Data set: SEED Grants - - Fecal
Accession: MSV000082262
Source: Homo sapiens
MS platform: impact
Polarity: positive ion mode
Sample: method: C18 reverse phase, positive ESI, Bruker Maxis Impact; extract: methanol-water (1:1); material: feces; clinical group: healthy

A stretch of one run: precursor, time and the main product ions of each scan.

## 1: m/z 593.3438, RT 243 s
{"ions": [[593.342, 43], [591.325, 3], [471.275, 24], [470.272, 100], [469.262, 17], [468.256, 30], [346.189, 10], [345.185, 52], [344.178, 47], [343.171, 24]]}

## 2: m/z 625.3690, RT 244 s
{"ions": [[625.372, 5], [623.041, 24], [622.039, 100], [594.346, 19], [593.343, 46], [540.014, 10], [469.260, 20], [468.257, 62], [344.179, 15], [343.170, 7]]}

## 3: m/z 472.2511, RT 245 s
{"ions": [[470.276, 8], [469.289, 9], [401.146, 8], [347.165, 18], [326.165, 7], [303.176, 11], [233.083, 4], [181.108, 10], [180.105, 100], [168.069, 7]]}

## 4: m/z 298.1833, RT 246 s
{"ions": [[285.164, 100], [225.142, 32], [212.135, 38], [211.126, 27], [180.106, 38], [178.089, 27], [166.089, 68], [152.073, 29], [126.094, 61], [83.088, 62]]}

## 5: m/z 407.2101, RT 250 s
{"ions": [[407.210, 100], [405.230, 27], [405.195, 38], [389.200, 14], [293.141, 19], [265.146, 6], [252.135, 11], [251.129, 87], [233.119, 9], [130.125, 40]]}

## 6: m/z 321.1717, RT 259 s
{"ions": [[321.171, 100], [319.193, 15], [319.157, 20], [305.174, 8], [245.082, 12], [203.070, 27], [180.105, 13], [147.119, 8], [137.062, 9], [133.028, 8]]}

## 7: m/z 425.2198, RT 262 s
{"ions": [[425.220, 100], [423.240, 30], [423.206, 35], [422.229, 6], [302.197, 7], [301.195, 45], [300.185, 6], [237.163, 11], [209.081, 12], [123.044, 5]]}

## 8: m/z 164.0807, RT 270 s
{"ions": [[106.040, 11], [105.037, 100], [95.051, 32], [77.041, 22]]}

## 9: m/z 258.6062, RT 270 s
{"ions": [[229.041, 6], [216.029, 9], [215.025, 100], [197.015, 71], [179.004, 45], [163.078, 27], [160.993, 21], [106.039, 7], [105.035, 96], [95.051, 6]]}

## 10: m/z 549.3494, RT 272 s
{"ions": [[549.350, 42], [427.281, 2], [426.277, 12], [425.271, 25], [424.264, 20], [302.194, 3], [301.191, 25], [300.186, 100], [299.179, 51], [261.113, 3]]}

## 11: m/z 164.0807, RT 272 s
{"ions": [[106.041, 7], [105.036, 100], [95.051, 25], [77.041, 22]]}

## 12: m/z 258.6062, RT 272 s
{"ions": [[233.037, 6], [216.029, 9], [215.026, 100], [198.018, 7], [197.015, 73], [179.004, 44], [163.078, 27], [160.993, 20], [106.039, 8], [105.036, 96]]}

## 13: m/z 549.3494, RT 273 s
{"ions": [[549.350, 34], [426.277, 10], [425.272, 23], [424.265, 14], [302.193, 2], [301.190, 21], [300.187, 100], [299.179, 50], [261.113, 2]]}

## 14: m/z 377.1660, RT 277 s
{"ions": [[313.099, 26], [295.088, 55], [258.105, 100], [215.025, 71], [206.090, 11], [197.086, 21], [197.014, 46], [191.062, 12], [179.004, 26], [105.035, 30]]}

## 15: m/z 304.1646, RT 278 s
{"ions": [[287.119, 93], [269.109, 83], [247.087, 18], [231.093, 34], [215.025, 100], [197.014, 70], [191.061, 17], [179.003, 45], [160.993, 19], [105.035, 30]]}

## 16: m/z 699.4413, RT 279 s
{"ions": [[699.441, 14], [389.214, 3], [388.212, 20], [387.209, 100], [370.202, 10], [369.199, 46], [367.212, 9], [353.233, 6], [351.187, 4], [287.119, 4]]}

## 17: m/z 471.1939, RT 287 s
{"ions": [[471.194, 90], [319.108, 29], [301.097, 80], [263.082, 100], [261.112, 57], [259.094, 27], [245.071, 76], [233.081, 17], [227.061, 27], [180.103, 19]]}

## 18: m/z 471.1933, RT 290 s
{"ions": [[471.193, 100], [319.109, 35], [302.101, 11], [301.097, 84], [283.086, 15], [263.082, 92], [261.111, 30], [245.071, 78], [227.130, 9], [227.060, 29]]}

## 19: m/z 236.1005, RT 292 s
{"ions": [[227.061, 100], [209.050, 33], [207.055, 18], [201.045, 18], [189.044, 62], [183.035, 15], [178.124, 13], [171.034, 39], [153.024, 22], [105.035, 27]]}

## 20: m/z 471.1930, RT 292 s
{"ions": [[471.192, 100], [319.107, 36], [302.102, 12], [301.098, 86], [283.087, 15], [264.085, 12], [263.082, 100], [261.112, 38], [245.071, 85], [227.060, 26]]}

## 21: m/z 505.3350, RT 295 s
{"ions": [[505.337, 100], [503.299, 11], [387.211, 1], [285.104, 1], [267.158, 5], [265.142, 2], [261.111, 4], [245.140, 1], [233.080, 1], [227.129, 3]]}

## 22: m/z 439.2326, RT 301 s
{"ions": [[439.232, 100], [437.287, 50], [437.258, 43], [436.276, 100], [418.330, 7], [249.147, 23], [161.096, 7], [147.118, 9], [141.066, 39], [93.072, 8]]}

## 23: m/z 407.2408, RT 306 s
{"ions": [[407.241, 100], [405.226, 64], [387.207, 7], [333.207, 5], [263.081, 10], [247.089, 4], [147.119, 4], [133.102, 4], [105.072, 5], [105.034, 7]]}

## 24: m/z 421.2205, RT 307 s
{"ions": [[421.220, 23], [419.241, 100], [418.261, 4], [418.226, 5], [234.117, 3], [233.115, 16], [211.095, 10], [168.103, 5], [130.066, 14], [95.086, 3]]}

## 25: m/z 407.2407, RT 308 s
{"ions": [[407.241, 100], [405.261, 16], [405.225, 56], [387.207, 5], [333.204, 4], [263.081, 4], [159.043, 4], [125.097, 4], [105.034, 5], [93.070, 4]]}

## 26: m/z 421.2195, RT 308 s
{"ions": [[421.223, 28], [419.241, 100], [418.264, 5], [418.226, 4], [247.085, 3], [234.118, 4], [233.115, 25], [211.095, 13], [149.096, 3], [121.101, 3]]}

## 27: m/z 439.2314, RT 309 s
{"ions": [[439.231, 64], [437.292, 36], [437.253, 53], [436.276, 100], [276.196, 10], [267.206, 19], [249.146, 8], [204.175, 21], [141.066, 32], [125.096, 6]]}

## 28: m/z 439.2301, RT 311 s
{"ions": [[439.230, 53], [437.343, 9], [437.284, 39], [437.254, 38], [436.275, 100], [418.329, 11], [276.196, 9], [267.207, 23], [204.176, 22], [141.066, 17]]}

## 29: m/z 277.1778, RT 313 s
{"ions": [[277.178, 100], [275.280, 16], [234.952, 21], [147.117, 13], [135.117, 13], [133.103, 16], [121.101, 16], [119.086, 14], [107.085, 20], [105.071, 13]]}

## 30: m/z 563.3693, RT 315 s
{"ions": [[563.373, 100], [561.339, 18], [560.323, 2], [505.313, 1], [447.270, 2], [323.183, 2], [261.110, 2], [251.124, 1], [227.128, 2], [125.097, 1]]}

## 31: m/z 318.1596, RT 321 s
{"ions": [[245.073, 11], [242.070, 52], [224.060, 45], [206.050, 19], [180.102, 100], [176.998, 15], [150.064, 25], [149.059, 39], [137.060, 63], [105.035, 26]]}

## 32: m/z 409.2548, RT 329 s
{"ions": [[409.255, 100], [407.240, 5], [406.228, 1], [353.201, 1], [283.151, 1], [269.135, 6], [247.086, 1], [133.100, 1], [107.087, 1], [95.085, 1]]}

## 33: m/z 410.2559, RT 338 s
{"ions": [[401.753, 30], [401.251, 55], [392.748, 30], [392.246, 52], [356.265, 31], [355.262, 100], [337.250, 28], [309.256, 99], [215.179, 27], [145.101, 33]]}

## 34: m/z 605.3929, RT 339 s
{"ions": [[605.389, 48], [410.757, 33], [410.256, 55], [409.249, 52], [401.753, 60], [401.251, 100], [392.747, 29], [392.246, 61], [355.262, 42], [309.257, 37]]}

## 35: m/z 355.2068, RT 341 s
{"ions": [[355.207, 100], [353.225, 26], [309.256, 22], [191.065, 21], [149.060, 19], [145.100, 28], [135.116, 14], [119.086, 20], [107.085, 13], [105.033, 14]]}

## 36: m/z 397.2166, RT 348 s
{"ions": [[397.219, 100], [395.242, 22], [371.207, 38], [369.191, 40], [353.196, 43], [351.181, 23], [335.191, 23], [247.085, 51], [236.235, 22], [229.074, 25]]}

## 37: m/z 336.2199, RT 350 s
{"ions": [[336.221, 100], [294.241, 14], [247.085, 21], [229.073, 23], [199.062, 10], [195.098, 12], [105.070, 10], [105.033, 11], [95.085, 10], [93.070, 13]]}

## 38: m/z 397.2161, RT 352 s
{"ions": [[397.215, 100], [395.239, 25], [395.153, 16], [371.207, 43], [369.191, 28], [353.197, 53], [351.179, 22], [335.186, 15], [209.114, 15], [119.085, 15]]}

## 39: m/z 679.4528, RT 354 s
{"ions": [[679.454, 100], [677.436, 11], [677.383, 4], [415.278, 3], [367.206, 5], [365.226, 7], [365.192, 5], [365.133, 6], [337.101, 3], [335.216, 7]]}

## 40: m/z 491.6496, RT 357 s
{"ions": [[476.104, 10], [475.101, 34], [389.086, 9], [371.076, 15], [335.096, 13], [334.093, 100], [285.061, 9], [215.020, 11], [149.058, 67], [105.033, 43]]}

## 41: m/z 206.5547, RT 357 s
{"ions": [[202.012, 6], [198.012, 6], [197.009, 58], [178.999, 31], [160.991, 18], [116.998, 10], [106.037, 7], [105.033, 100], [95.048, 22]]}

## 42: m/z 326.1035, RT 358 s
{"ions": [[303.068, 6], [225.058, 8], [199.043, 14], [181.032, 5], [150.062, 8], [149.058, 100], [106.037, 5], [105.033, 79], [95.086, 4], [95.048, 5]]}

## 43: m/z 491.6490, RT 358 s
{"ions": [[476.104, 10], [475.101, 35], [389.086, 10], [371.076, 15], [335.095, 14], [334.093, 100], [285.061, 9], [215.020, 10], [149.058, 68], [105.033, 44]]}

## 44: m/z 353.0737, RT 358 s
{"ions": [[215.177, 92], [161.131, 69], [147.116, 99], [135.115, 82], [133.100, 100], [119.084, 81], [109.100, 66], [107.085, 79], [105.033, 75], [95.085, 65]]}

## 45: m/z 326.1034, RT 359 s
{"ions": [[303.068, 4], [225.058, 9], [201.041, 4], [199.042, 13], [181.033, 5], [150.061, 7], [149.058, 100], [106.036, 5], [105.033, 85], [95.048, 4]]}

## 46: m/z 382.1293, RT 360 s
{"ions": [[382.128, 100], [291.191, 7], [210.185, 4], [193.119, 29], [166.093, 6], [165.089, 36], [149.059, 10], [147.115, 5], [133.101, 5], [119.085, 5]]}

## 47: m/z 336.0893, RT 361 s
{"ions": [[285.061, 9], [267.050, 8], [215.020, 69], [197.010, 49], [179.000, 29], [160.989, 13], [150.062, 13], [149.058, 90], [106.036, 9], [105.033, 100]]}

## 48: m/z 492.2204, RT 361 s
{"ions": [[476.103, 9], [475.100, 35], [389.086, 9], [371.076, 15], [335.095, 10], [334.093, 100], [285.061, 9], [215.020, 10], [149.058, 68], [105.033, 45]]}

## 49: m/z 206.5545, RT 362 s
{"ions": [[198.015, 4], [197.010, 100], [184.002, 5], [178.999, 50], [160.990, 22], [117.002, 6], [106.038, 5], [105.034, 86], [95.049, 20], [77.039, 18]]}

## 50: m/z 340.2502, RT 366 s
{"ions": [[340.249, 15], [338.104, 100], [265.130, 19], [263.078, 15], [247.121, 18], [245.068, 23], [227.056, 10], [163.074, 16], [149.059, 9], [105.033, 24]]}

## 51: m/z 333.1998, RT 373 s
{"ions": [[333.198, 31], [331.182, 9], [247.082, 18], [233.067, 16], [229.071, 12], [215.057, 10], [215.020, 9], [150.061, 11], [149.058, 100], [105.033, 30]]}

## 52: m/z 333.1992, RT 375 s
{"ions": [[333.200, 37], [331.178, 16], [247.082, 13], [233.068, 10], [229.071, 11], [215.020, 10], [150.062, 15], [149.058, 100], [123.116, 6], [105.032, 34]]}

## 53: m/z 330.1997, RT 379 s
{"ions": [[330.199, 8], [311.185, 11], [164.077, 7], [163.073, 60], [150.060, 13], [149.058, 100], [120.054, 3], [119.048, 33], [105.033, 34], [95.085, 4]]}

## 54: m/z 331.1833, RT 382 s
{"ions": [[331.184, 42], [311.184, 11], [193.120, 6], [163.073, 59], [150.058, 9], [149.058, 100], [120.051, 7], [119.048, 33], [105.033, 28], [91.054, 6]]}

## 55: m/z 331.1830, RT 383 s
{"ions": [[331.183, 100], [329.195, 6], [275.148, 8], [193.120, 6], [163.072, 8], [150.061, 7], [149.058, 58], [119.048, 5], [109.100, 6], [105.033, 20]]}

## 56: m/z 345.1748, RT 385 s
{"ions": [[345.176, 100], [343.220, 24], [289.113, 44], [233.051, 18], [215.044, 5], [209.065, 3], [164.077, 4], [163.073, 16], [121.100, 4], [105.033, 28]]}

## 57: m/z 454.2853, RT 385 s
{"ions": [[451.286, 5], [451.260, 5], [369.187, 11], [351.179, 10], [314.273, 27], [313.269, 100], [282.275, 19], [155.009, 32], [98.983, 11], [95.084, 6]]}

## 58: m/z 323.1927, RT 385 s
{"ions": [[321.200, 3], [275.150, 3], [223.072, 3], [215.021, 5], [211.070, 6], [195.078, 2], [155.009, 12], [138.003, 3], [136.998, 100], [109.003, 14]]}

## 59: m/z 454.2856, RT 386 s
{"ions": [[451.261, 4], [369.188, 4], [314.272, 25], [313.269, 100], [283.276, 4], [282.275, 17], [173.019, 4], [155.008, 16], [98.984, 5], [95.086, 5]]}

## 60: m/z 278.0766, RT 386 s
{"ions": [[275.145, 16], [215.019, 66], [197.009, 49], [178.999, 34], [178.072, 24], [163.025, 39], [149.056, 21], [105.033, 100], [95.085, 21], [93.070, 15]]}

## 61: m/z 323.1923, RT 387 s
{"ions": [[275.147, 3], [223.071, 3], [215.020, 2], [211.069, 4], [195.076, 2], [156.987, 5], [155.008, 12], [138.001, 3], [136.998, 100], [109.004, 13]]}

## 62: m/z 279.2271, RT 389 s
{"ions": [[167.083, 32], [135.115, 23], [131.083, 20], [119.083, 24], [109.099, 51], [107.085, 38], [95.085, 100], [93.069, 37], [81.070, 67], [67.055, 28]]}

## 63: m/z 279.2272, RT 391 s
{"ions": [[215.020, 32], [197.009, 18], [131.083, 22], [109.100, 27], [107.084, 23], [95.085, 100], [93.069, 29], [81.069, 93], [79.055, 24], [67.054, 35]]}

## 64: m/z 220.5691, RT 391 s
{"ions": [[217.071, 6], [216.026, 6], [215.019, 100], [198.011, 7], [197.009, 58], [178.999, 35], [160.989, 15], [106.036, 6], [105.033, 69], [95.049, 12]]}

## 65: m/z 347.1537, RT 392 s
{"ions": [[215.020, 28], [197.008, 17], [178.998, 12], [165.078, 25], [164.077, 38], [163.074, 51], [149.058, 15], [107.038, 12], [106.036, 40], [105.032, 100]]}

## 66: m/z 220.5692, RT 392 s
{"ions": [[216.022, 10], [215.020, 100], [197.009, 71], [178.998, 51], [160.987, 18], [116.999, 5], [106.037, 6], [105.033, 81], [95.048, 15], [77.039, 9]]}

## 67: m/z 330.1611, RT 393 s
{"ions": [[283.117, 10], [215.018, 66], [197.009, 50], [178.998, 21], [163.071, 17], [160.988, 10], [149.057, 55], [106.037, 12], [105.032, 100], [81.069, 13]]}

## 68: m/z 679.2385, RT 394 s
{"ions": [[677.395, 5], [676.891, 7], [676.390, 9], [366.132, 15], [365.129, 65], [353.194, 5], [338.102, 21], [337.099, 100], [335.213, 8], [335.184, 7]]}

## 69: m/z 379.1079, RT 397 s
{"ions": [[379.108, 5], [377.255, 7], [355.206, 3], [263.074, 4], [245.063, 5], [164.075, 12], [163.073, 100], [133.100, 3], [106.035, 6], [105.033, 56]]}

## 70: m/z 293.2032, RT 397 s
{"ions": [[215.020, 89], [197.009, 93], [181.038, 23], [178.998, 32], [163.025, 37], [160.988, 32], [149.057, 42], [145.016, 26], [105.033, 100], [95.048, 22]]}

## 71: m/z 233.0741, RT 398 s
{"ions": [[217.072, 12], [215.019, 100], [199.061, 11], [197.008, 79], [178.998, 30], [160.987, 21], [109.028, 9], [105.033, 66], [95.085, 15], [95.048, 13]]}

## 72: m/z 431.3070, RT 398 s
{"ions": [[413.299, 21], [273.215, 14], [272.204, 20], [271.201, 100], [254.193, 18], [253.190, 70], [159.114, 14], [157.099, 23], [155.067, 13], [147.114, 17]]}

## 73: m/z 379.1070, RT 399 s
{"ions": [[377.258, 12], [355.210, 19], [338.197, 9], [337.197, 55], [319.190, 13], [215.018, 8], [164.074, 10], [163.073, 100], [106.035, 7], [105.032, 92]]}

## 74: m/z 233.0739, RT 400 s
{"ions": [[216.021, 9], [215.019, 100], [198.012, 8], [197.008, 63], [178.998, 38], [160.988, 16], [106.035, 6], [105.032, 60], [95.047, 9], [77.038, 6]]}

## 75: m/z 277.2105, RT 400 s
{"ions": [[273.131, 21], [215.019, 100], [197.008, 66], [178.997, 33], [160.988, 23], [147.116, 12], [133.097, 13], [107.084, 19], [95.084, 20], [81.070, 12]]}

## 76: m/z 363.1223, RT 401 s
{"ions": [[243.094, 8], [215.018, 28], [197.008, 20], [178.998, 11], [164.076, 11], [163.072, 43], [160.988, 5], [106.035, 12], [105.032, 100], [95.048, 3]]}

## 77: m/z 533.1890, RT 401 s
{"ions": [[521.136, 31], [504.129, 29], [503.126, 90], [399.102, 47], [381.092, 14], [362.120, 85], [301.103, 30], [215.018, 13], [163.072, 100], [105.032, 89]]}

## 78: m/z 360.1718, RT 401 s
{"ions": [[215.018, 20], [197.008, 14], [178.998, 8], [164.075, 8], [163.072, 84], [160.988, 4], [106.035, 7], [105.032, 100], [95.047, 2]]}

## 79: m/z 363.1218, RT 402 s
{"ions": [[243.094, 9], [215.018, 28], [197.008, 21], [178.998, 12], [164.075, 11], [163.072, 45], [160.987, 5], [106.035, 12], [105.032, 100], [95.048, 4]]}

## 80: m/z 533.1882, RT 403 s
{"ions": [[521.135, 27], [504.130, 29], [503.125, 89], [399.102, 45], [381.092, 14], [362.120, 84], [301.103, 29], [215.018, 13], [163.072, 100], [105.032, 90]]}

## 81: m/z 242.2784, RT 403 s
{"ions": [[242.281, 31], [216.024, 11], [215.018, 76], [197.008, 70], [178.998, 38], [160.988, 9], [150.982, 12], [106.036, 11], [105.032, 100], [95.048, 10]]}

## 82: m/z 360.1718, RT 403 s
{"ions": [[215.018, 20], [197.008, 14], [178.998, 8], [164.075, 8], [163.072, 88], [160.988, 4], [106.035, 8], [105.032, 100], [95.048, 2]]}

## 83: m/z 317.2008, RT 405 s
{"ions": [[317.201, 5], [215.017, 3], [197.008, 3], [150.059, 11], [149.056, 100], [106.036, 3], [105.031, 36]]}

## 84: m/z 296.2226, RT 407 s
{"ions": [[277.209, 34], [215.018, 40], [165.124, 53], [151.109, 100], [133.098, 41], [95.084, 32], [95.048, 54], [93.069, 34], [81.069, 39], [81.033, 69]]}

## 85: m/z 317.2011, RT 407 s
{"ions": [[317.202, 14], [150.061, 8], [149.057, 100], [106.035, 4], [105.031, 36], [95.048, 2]]}

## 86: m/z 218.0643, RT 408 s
{"ions": [[215.017, 100], [197.008, 80], [181.011, 5], [178.996, 24], [160.989, 24], [130.997, 5], [105.032, 77], [95.047, 17], [77.038, 9], [56.968, 7]]}

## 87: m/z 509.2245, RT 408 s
{"ions": [[504.129, 30], [503.125, 94], [399.101, 55], [381.092, 16], [362.119, 98], [319.040, 14], [301.102, 35], [215.018, 15], [163.072, 100], [105.031, 76]]}

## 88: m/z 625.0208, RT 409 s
{"ions": [[625.018, 40], [623.347, 7], [623.013, 28], [622.678, 11], [622.012, 100], [558.001, 3], [539.991, 10], [477.976, 4], [133.083, 3], [89.058, 2]]}

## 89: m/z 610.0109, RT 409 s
{"ions": [[610.009, 100], [608.338, 29], [608.003, 30], [607.414, 4], [606.410, 5], [317.202, 4], [267.150, 5], [247.200, 4], [177.107, 4], [133.083, 7]]}

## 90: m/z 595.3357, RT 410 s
{"ions": [[595.334, 100], [593.663, 29], [593.328, 33], [451.218, 4], [301.147, 3], [247.200, 4], [177.109, 4], [144.074, 4], [133.083, 6], [89.058, 3]]}

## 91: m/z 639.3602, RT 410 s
{"ions": [[639.361, 100], [637.687, 16], [637.355, 17], [451.220, 3], [356.210, 5], [355.206, 6], [338.200, 13], [337.196, 14], [247.200, 3], [133.082, 7]]}

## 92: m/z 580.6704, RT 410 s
{"ions": [[580.669, 100], [578.997, 37], [578.663, 40], [578.360, 8], [451.226, 4], [247.204, 5], [177.111, 4], [133.085, 8], [121.064, 4], [89.060, 6]]}

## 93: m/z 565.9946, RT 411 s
{"ions": [[565.994, 100], [564.322, 48], [563.987, 53], [563.489, 5], [563.396, 6], [451.226, 5], [247.204, 4], [177.111, 5], [133.085, 8], [89.060, 6]]}

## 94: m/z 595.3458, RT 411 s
{"ions": [[595.345, 100], [593.673, 30], [593.339, 34], [451.228, 4], [407.202, 4], [247.204, 4], [177.111, 5], [144.077, 3], [133.085, 7], [89.060, 5]]}

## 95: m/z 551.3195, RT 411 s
{"ions": [[551.319, 100], [549.647, 62], [549.312, 74], [451.225, 6], [407.201, 6], [247.203, 6], [177.111, 6], [133.085, 11], [121.064, 5], [89.060, 7]]}

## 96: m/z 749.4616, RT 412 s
{"ions": [[749.461, 100], [747.458, 2], [746.955, 4], [746.452, 5], [359.300, 10], [291.237, 2], [247.210, 3], [177.115, 2], [133.089, 4], [89.062, 2]]}

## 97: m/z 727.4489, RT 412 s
{"ions": [[727.447, 100], [725.443, 2], [724.941, 5], [724.438, 5], [291.236, 2], [247.210, 3], [177.115, 2], [144.080, 1], [133.089, 4], [89.062, 2]]}

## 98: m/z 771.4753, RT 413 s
{"ions": [[771.475, 100], [769.475, 3], [768.970, 5], [768.465, 5], [291.236, 2], [247.210, 3], [177.116, 2], [144.080, 2], [133.089, 4], [89.062, 2]]}

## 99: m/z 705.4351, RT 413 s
{"ions": [[705.434, 100], [703.431, 3], [702.928, 5], [702.425, 6], [291.237, 2], [247.210, 3], [177.115, 2], [144.080, 1], [133.089, 4], [89.062, 2]]}

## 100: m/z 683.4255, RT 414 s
{"ions": [[683.425, 100], [681.420, 3], [680.919, 5], [680.416, 7], [451.240, 1], [291.238, 2], [247.212, 2], [177.116, 2], [133.089, 3], [89.063, 2]]}

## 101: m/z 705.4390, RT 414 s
{"ions": [[705.439, 100], [703.434, 2], [702.932, 5], [702.429, 6], [291.238, 2], [247.211, 2], [177.117, 2], [144.081, 1], [133.089, 3], [89.062, 2]]}

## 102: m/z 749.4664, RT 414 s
{"ions": [[749.466, 100], [747.464, 3], [746.960, 5], [746.456, 6], [359.303, 9], [291.239, 2], [247.212, 2], [177.117, 2], [133.089, 4], [89.063, 2]]}

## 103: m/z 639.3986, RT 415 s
{"ions": [[639.398, 100], [637.391, 3], [636.890, 6], [636.389, 8], [451.240, 1], [291.238, 1], [247.211, 2], [177.117, 2], [133.090, 3], [89.063, 2]]}

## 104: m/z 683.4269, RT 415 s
{"ions": [[683.427, 100], [681.421, 3], [680.920, 5], [680.418, 6], [291.239, 2], [247.212, 2], [177.117, 2], [144.081, 1], [133.090, 4], [89.063, 2]]}

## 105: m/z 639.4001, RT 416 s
{"ions": [[639.399, 100], [637.393, 3], [636.893, 5], [636.391, 8], [291.239, 1], [247.212, 2], [177.117, 2], [133.090, 3], [121.069, 1], [89.063, 2]]}

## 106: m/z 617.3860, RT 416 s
{"ions": [[617.386, 100], [615.380, 3], [614.878, 6], [614.376, 9], [540.018, 1], [291.239, 1], [247.212, 2], [177.117, 1], [133.090, 3], [89.063, 2]]}

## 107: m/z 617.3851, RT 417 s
{"ions": [[617.384, 100], [615.379, 3], [614.877, 6], [614.376, 8], [319.231, 1], [247.212, 2], [177.117, 1], [133.090, 3], [121.068, 1], [89.063, 2]]}

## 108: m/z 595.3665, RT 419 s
{"ions": [[595.367, 100], [593.360, 3], [592.860, 5], [592.358, 8], [407.211, 1], [247.210, 2], [177.116, 1], [133.089, 2], [121.067, 1], [89.062, 2]]}

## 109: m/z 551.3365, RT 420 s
{"ions": [[551.337, 100], [549.332, 4], [548.830, 7], [548.327, 9], [257.168, 1], [247.209, 2], [177.115, 2], [133.088, 3], [121.067, 1], [89.061, 2]]}

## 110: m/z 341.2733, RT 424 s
{"ions": [[341.273, 100], [339.226, 6], [251.085, 1], [207.058, 1], [163.079, 12], [163.031, 1], [135.120, 1], [109.101, 1], [107.089, 1], [105.036, 12]]}

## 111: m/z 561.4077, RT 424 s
{"ions": [[561.409, 100], [559.356, 2], [133.090, 1]]}

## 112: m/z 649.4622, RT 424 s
{"ions": [[649.463, 100], [647.906, 1], [647.409, 6], [646.905, 10], [646.404, 15], [371.219, 1], [338.116, 1], [337.111, 5], [133.088, 1]]}

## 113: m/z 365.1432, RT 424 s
{"ions": [[365.144, 100], [363.256, 11], [362.740, 16], [362.240, 8], [277.100, 8], [251.088, 11], [243.107, 8], [207.058, 10], [109.105, 7], [89.062, 9]]}

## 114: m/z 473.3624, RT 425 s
{"ions": [[473.363, 100], [471.312, 1], [133.092, 1], [89.064, 1]]}

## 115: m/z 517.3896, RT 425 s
{"ions": [[517.391, 100], [515.383, 1], [515.338, 1], [133.092, 1], [89.064, 1]]}

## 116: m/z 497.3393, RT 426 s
{"ions": [[497.339, 100], [495.330, 6], [494.832, 10], [494.331, 12], [251.090, 2], [241.226, 2], [155.017, 12], [133.092, 3], [98.989, 3], [89.064, 3]]}

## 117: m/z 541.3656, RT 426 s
{"ions": [[541.367, 100], [539.669, 2], [539.365, 3], [538.861, 6], [538.359, 8], [241.226, 2], [177.120, 2], [144.083, 1], [133.092, 3], [89.064, 2]]}

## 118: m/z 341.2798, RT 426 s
{"ions": [[341.280, 100], [339.234, 32], [322.288, 3], [321.224, 4], [277.106, 4], [251.089, 6], [233.082, 3], [207.064, 4], [163.082, 17], [105.039, 16]]}
